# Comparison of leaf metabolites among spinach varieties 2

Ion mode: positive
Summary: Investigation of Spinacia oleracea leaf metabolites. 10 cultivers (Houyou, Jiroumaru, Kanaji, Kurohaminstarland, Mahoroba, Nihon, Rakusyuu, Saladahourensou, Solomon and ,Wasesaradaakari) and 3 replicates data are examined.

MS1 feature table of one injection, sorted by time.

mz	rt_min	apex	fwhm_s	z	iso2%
425.235	14.57	1.3e4	11	-	-
502.550	14.57	1.3e4	10	-	-
249.206	14.63	1.1e4	12	-	-
614.235	14.69	3.6e4	16	-	-
552.816	14.69	3.1e4	22	-	-
394.872	14.69	2.9e4	16	-	-
207.113	14.69	2.7e4	10	-	-
460.682	14.69	2.5e4	20	-	-
425.246	14.69	2.4e4	27	-	-
502.562	14.69	2.2e4	10	-	-
921.337	14.69	2.1e4	16	-	-
368.545	14.69	1.9e4	10	-	-
269.802	14.69	1.5e4	53	-	-
215.845	14.69	1.1e4	14	-	-
154.173	14.69	1.0e4	150	-	-
377.042	14.71	3.4e4	186	-	-
691.009	14.71	3.4e4	20	-	-
789.719	14.71	2.9e4	20	-	-
394.866	14.71	2.4e4	20	-	-
425.241	14.71	2.3e4	18	-	-
460.677	14.71	2.2e4	24	-	-
359.735	14.71	1.8e4	85	-	-
539.591	14.71	1.7e4	109	-	-
215.842	14.71	1.6e4	53	-	-
269.803	14.71	1.5e4	76	-	-
1097.708	14.71	1.4e4	14	-	-
269.807	14.71	1.3e4	21	-	-
179.869	14.71	1.2e4	151	-	-
223.506	14.71	1.2e4	18	-	-
539.611	14.71	1.2e4	29	-	-
345.512	14.71	1.1e4	14	-	-
1382.003	14.74	2.6e4	16	-	-
425.252	14.74	2.2e4	30	-	-
539.600	14.74	1.9e4	72	-	-
327.692	14.74	1.5e4	16	-	-
179.868	14.74	1.3e4	108	-	-
134.902	14.74	1.1e4	16	-	-
154.174	14.74	1.1e4	25	-	-
612.209	14.74	1.1e4	14	-	-
552.835	14.77	3.6e4	12	-	-
394.886	14.77	3.2e4	5	-	-
789.755	14.77	3.0e4	11	-	-
425.258	14.77	2.6e4	12	-	-
460.697	14.77	2.4e4	11	-	-
502.578	14.77	2.4e4	16	-	-
921.377	14.77	2.0e4	18	-	-
368.561	14.77	2.0e4	11	-	-
236.185	14.77	1.6e4	72	-	-
345.526	14.77	1.3e4	9	-	-
539.578	14.77	1.0e4	33	-	-
552.826	14.80	3.3e4	10	-	-
502.570	14.80	2.3e4	18	-	-
614.250	14.83	3.4e4	18	-	-
394.879	14.83	2.3e4	14	-	-
368.554	14.83	1.5e4	36	-	-
345.521	14.83	1.0e4	16	-	-
789.777	14.89	2.3e4	11	-	-
552.846	14.89	2.0e4	9	-	-
394.894	14.89	1.6e4	13	-	-
502.591	14.89	1.6e4	13	-	-
691.056	14.92	3.2e4	9	-	-
614.280	14.92	3.0e4	20	-	-
552.853	14.92	2.2e4	15	-	-
394.900	14.92	2.0e4	9	-	-
460.711	14.92	1.6e4	11	-	-
384.116	14.95	2.3e4	7	-	-
249.207	14.98	1.1e4	43	-	-
614.267	15.01	2.6e4	26	-	-
460.702	15.01	1.3e4	29	-	-
405.207	15.01	1.3e4	349	-	-
551.853	15.01	1.1e4	13	-	-
921.357	15.05	2.2e4	17	-	-
541.615	15.05	1.1e4	43	-	-
552.822	15.07	2.5e4	41	-	-
691.032	15.14	3.1e4	15	-	-
789.746	15.14	2.5e4	28	-	-
1105.622	15.14	2.0e4	43	-	-
456.163	15.17	3.2e4	5	-	-
1097.707	15.17	1.1e4	11	-	-
812.417	15.20	1.9e4	65	-	-
691.002	15.23	1.9e4	11	-	-
1105.599	15.23	1.8e4	20	-	-
394.863	15.23	1.2e4	17	-	-
691.010	15.26	2.9e4	17	-	-
614.229	15.26	2.8e4	7	-	-
552.809	15.26	2.3e4	9	-	-
789.719	15.26	2.2e4	17	-	-
394.869	15.26	2.0e4	11	-	-
502.555	15.26	1.7e4	11	-	-
460.676	15.26	1.5e4	15	-	-
368.545	15.26	1.3e4	17	-	-
381.036	15.26	1.1e4	74	-	-
539.605	15.32	1.3e4	28	-	-
539.583	15.35	1.2e4	13	-	-
377.042	15.38	2.8e4	11	1	-
746.235	15.38	1.9e4	8	-	-
921.365	15.38	1.8e4	24	-	-
729.208	15.38	1.8e4	8	-	-
215.844	15.38	1.1e4	89	-	-
368.558	15.41	1.1e4	29	-	-
